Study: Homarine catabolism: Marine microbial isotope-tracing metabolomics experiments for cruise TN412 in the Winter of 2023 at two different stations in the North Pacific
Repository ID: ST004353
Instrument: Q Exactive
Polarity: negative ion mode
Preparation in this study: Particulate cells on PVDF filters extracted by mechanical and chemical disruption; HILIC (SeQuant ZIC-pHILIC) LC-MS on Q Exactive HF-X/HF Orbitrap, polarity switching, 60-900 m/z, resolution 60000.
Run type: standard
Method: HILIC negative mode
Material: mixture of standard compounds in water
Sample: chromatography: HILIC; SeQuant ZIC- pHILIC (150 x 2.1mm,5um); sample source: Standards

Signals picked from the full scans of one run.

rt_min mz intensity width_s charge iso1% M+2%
24.40 189.041 1.4e5 54 - - -
24.40 195.052 1.3e5 14 - - -
24.40 234.957 6.5e4 8 - - -
24.42 266.929 1.9e5 53 - - -
24.42 219.052 8.5e4 65 - - -
24.42 176.082 7.9e4 18 - - -
24.42 300.929 4.6e4 7 - - -
24.43 163.051 1.2e5 53 - - -
24.43 206.068 1.2e5 64 - - -
24.43 61.027 1.0e5 48 - - -
24.43 124.003 8.1e4 25 - - -
24.43 291.895 6.7e4 12 - - -
24.45 235.083 1.1e5 53 - - -
24.45 226.936 7.1e4 14 - - -
24.45 143.035 6.9e4 40 - - -
24.45 202.062 5.5e4 8 - - -
24.47 92.013 1.3e5 20 - - -
24.47 113.023 7.4e4 17 - - -
24.47 240.950 6.6e4 27 - - -
24.47 169.051 6.5e4 13 - - -
24.47 201.042 6.3e4 17 - - -
24.47 234.100 5.0e4 5 - - -
24.47 161.035 5.0e4 9 - - -
24.48 123.030 1.9e5 16 - - -
24.48 174.067 1.8e5 33 - - -
24.48 158.035 1.8e5 43 - - -
24.48 167.057 1.7e5 51 - - -
24.48 112.051 1.5e5 62 - - -
24.48 165.077 1.3e5 72 - - -
24.48 117.045 1.3e5 24 - - -
24.48 124.039 1.3e5 40 - - -
24.48 130.014 1.2e5 39 - - -
24.48 93.045 1.2e5 56 - - -
24.48 171.040 1.1e5 30 - - -
24.48 84.044 1.0e5 55 - - -
24.48 178.073 9.2e4 33 - - -
24.48 169.025 8.7e4 61 - - -
24.48 145.040 7.9e4 26 - - -
24.48 80.024 7.7e4 6 - - -
24.48 211.083 7.6e4 19 - - -
24.48 200.067 6.7e4 8 - - -
24.48 170.046 6.2e4 5 - - -
24.48 234.063 5.8e4 6 - - -
24.48 76.981 5.7e4 8 - - -
24.48 124.998 5.2e4 7 - - -
24.50 108.056 1.9e5 36 - - -
24.50 147.030 1.9e5 32 - - -
24.50 203.057 1.8e5 61 - - -
24.50 190.062 1.8e5 62 - - -
24.50 209.068 1.5e5 40 - - -
24.50 180.077 1.5e5 32 - - -
24.50 94.040 1.3e5 14 - - -
24.50 196.072 1.3e5 31 - - -
24.50 90.018 1.2e5 19 - - -
24.50 192.077 1.1e5 68 - - -
24.50 198.052 9.8e4 33 - - -
24.50 159.040 8.9e4 50 - - -
24.50 208.073 8.6e4 45 - - -
24.50 162.078 7.9e4 27 - - -
24.50 196.036 7.0e4 30 - - -
24.50 178.025 6.5e4 21 - - -
24.50 146.024 6.0e4 15 - - -
24.50 103.014 5.2e4 24 - - -
24.51 170.056 2.0e5 57 - - -
24.51 115.050 2.0e5 35 - - -
24.51 190.073 1.8e5 9 - - -
24.51 142.061 1.4e5 17 - - -
24.51 172.051 1.2e5 58 - - -
24.51 80.013 1.2e5 23 - - -
24.51 117.030 1.1e5 15 - - -
24.51 141.066 1.1e5 53 - - -
24.51 165.030 1.1e5 66 - - -
24.51 140.034 1.1e5 42 - - -
24.51 184.036 9.2e4 22 - - -
24.51 183.041 7.8e4 55 - - -
24.51 193.036 7.6e4 35 - - -
24.51 172.970 7.5e4 43 - - -
24.51 183.052 7.2e4 38 - - -
24.51 112.027 7.0e4 29 - - -
24.51 145.025 6.6e4 6 - - -
24.51 226.073 6.4e4 14 - - -
24.51 73.040 6.2e4 7 - - -
24.51 192.052 6.1e4 11 - - -
24.51 146.054 5.8e4 28 - - -
24.51 215.068 4.7e4 6 - - -
24.53 144.029 1.0e5 62 - - -
24.53 80.000 8.5e4 9 - - -
24.53 256.236 7.1e4 37 - - -
24.53 117.091 6.4e4 15 - - -
24.55 203.093 8.3e4 42 - - -
24.55 262.908 5.1e4 7 - - -
24.55 118.029 4.2e4 10 - - -
24.55 260.937 4.1e4 8 - - -
24.56 102.055 1.2e5 26 - - -
24.56 135.067 1.2e5 33 - - -
24.56 220.084 1.1e5 31 - - -
24.56 161.035 7.9e4 25 - - -
24.56 164.065 7.6e4 25 - - -
24.56 148.014 7.5e4 39 - - -
24.56 236.079 6.4e4 28 - - -
24.56 80.916 5.7e4 9 - - -
24.56 200.094 4.9e4 14 - - -
24.58 232.084 1.5e5 54 - - -
24.58 141.001 1.5e5 28 - - -
24.58 197.068 9.3e4 60 - - -
24.58 125.071 8.9e4 40 - - -
24.58 144.019 8.2e4 32 - - -
24.58 68.995 7.3e4 5 - - -
24.58 61.005 7.2e4 16 - - -
24.58 259.095 6.7e4 13 - - -
24.59 134.071 1.5e5 67 - - -
24.59 108.044 1.3e5 73 - - -
24.59 151.014 7.3e4 30 - - -
24.59 100.998 6.2e4 14 - - -
24.59 108.008 5.8e4 42 - - -
24.59 478.858 5.7e4 9 - - -
24.59 251.079 4.7e4 17 - - -
24.61 184.062 5.7e4 13 - - -
24.61 100.022 5.6e4 17 - - -
24.61 131.009 4.6e4 9 - - -
24.62 217.073 1.6e5 34 - - -
24.62 154.025 1.6e5 51 - - -
24.62 128.046 1.2e5 37 - - -
24.62 151.025 8.5e4 33 - - -
24.62 70.029 7.0e4 44 - - -
24.62 181.061 7.0e4 20 - - -
24.62 183.067 3.8e4 7 - - -
24.64 122.071 5.5e4 18 - - -
24.64 157.086 5.2e4 5 - - -
24.65 262.095 6.9e4 17 - - -
24.65 366.901 6.8e4 7 - - -
24.67 214.081 1.8e5 12 - - -
24.67 192.041 1.4e5 43 - - -
24.67 165.049 7.0e4 51 - - -
24.67 192.052 6.2e4 12 - - -
24.67 195.088 6.2e4 11 - - -
24.67 82.960 6.1e4 12 - - -
24.67 66.034 6.0e4 10 - - -
24.67 260.079 5.0e4 17 - - -
24.68 234.063 6.3e4 8 - - -
24.68 129.066 4.0e4 11 - - -
24.70 142.050 6.5e4 11 - - -
24.70 122.987 4.3e4 8 - - -
24.72 207.052 1.5e5 54 - - -
24.72 176.057 1.2e5 71 - - -
24.72 133.059 1.1e5 19 - - -
24.72 227.057 6.7e4 17 - - -
24.72 143.070 6.5e4 13 - - -
24.72 118.013 6.4e4 17 - - -
24.73 153.041 9.0e4 60 - - -
24.75 157.025 1.2e5 32 - - -
24.75 123.030 1.1e5 4 - - -
24.75 132.029 7.9e4 39 - - -
24.75 157.011 6.5e4 13 - - -
24.75 137.071 3.9e4 12 - - -
24.76 156.056 7.1e4 69 - - -
24.76 163.025 6.0e4 16 - - -
24.76 211.062 5.0e4 9 - - -
24.76 185.083 5.0e4 16 - - -
24.76 130.050 4.1e4 6 - - -
24.79 121.003 1.3e5 63 - - -
24.79 248.079 9.6e4 36 - - -
24.79 131.045 9.6e4 64 - - -
24.79 161.083 8.5e4 8 - - -
24.79 64.005 7.6e4 10 - - -
24.79 124.003 7.0e4 18 - - -
24.79 211.083 6.0e4 10 - - -
24.79 147.019 5.8e4 11 - - -
24.79 224.067 5.5e4 7 - - -
24.79 174.041 5.4e4 6 - - -
24.79 103.039 5.4e4 10 - - -
24.81 90.019 9.5e4 10 - - -
24.81 61.036 9.4e4 33 - - -
24.81 80.013 9.3e4 20 - - -
24.81 157.061 7.7e4 17 - - -
24.81 204.052 7.5e4 7 - - -
24.82 96.056 1.7e5 69 - - -
24.82 81.008 7.0e4 20 - - -
24.84 103.003 1.0e5 38 - - -
24.84 174.078 8.9e4 16 - - -
24.84 162.078 7.5e4 13 - - -
24.84 176.082 7.3e4 23 - - -
24.84 125.054 7.0e4 8 - - -
24.84 179.046 6.6e4 20 - - -
24.84 328.880 6.1e4 15 - - -
24.84 141.049 5.2e4 7 - - -
24.84 168.960 4.8e4 7 - - -
24.84 152.082 4.5e4 7 - - -
24.84 93.020 4.4e4 11 - - -
24.85 225.063 5.9e4 17 - - -
24.85 107.011 4.5e4 8 - - -
24.87 169.061 1.2e5 47 - - -
24.87 115.003 7.2e4 14 - - -
24.87 343.892 5.7e4 6 - - -
24.87 61.005 5.5e4 9 - - -
24.88 139.062 7.0e4 15 - - -
24.88 164.065 6.7e4 5 - - -
24.88 262.907 5.1e4 15 - - -
24.88 117.091 4.8e4 18 - - -
24.90 123.030 1.5e5 10 - - -
24.90 185.046 9.2e4 64 - - -
24.90 210.052 8.8e4 37 - - -
24.90 181.036 7.4e4 20 - - -
24.90 396.875 7.3e4 6 - - -
24.90 107.037 7.0e4 9 - - -
24.91 96.987 6.6e4 5 - - -
24.91 112.059 5.3e4 6 - - -
24.91 181.061 5.1e4 6 - - -
24.91 169.051 4.9e4 10 - - -
24.93 61.017 1.2e5 5 - - -
24.93 478.858 7.3e4 6 - - -
24.93 95.060 7.3e4 71 - - -
24.93 142.014 6.0e4 14 - - -
24.93 107.060 5.6e4 12 - - -
24.93 158.046 5.0e4 10 - - -
24.93 185.057 5.0e4 4 - - -
24.94 201.078 1.7e5 20 - - -
24.94 221.068 1.7e5 53 - - -
24.94 126.038 1.2e5 3 - - -
24.94 96.027 1.0e5 71 - - -
24.94 96.044 9.7e4 12 - - -
24.94 347.886 9.1e4 9 - - -
24.94 61.027 8.4e4 9 - - -
24.94 268.925 7.8e4 20 - - -
24.94 412.886 5.5e4 6 - - -
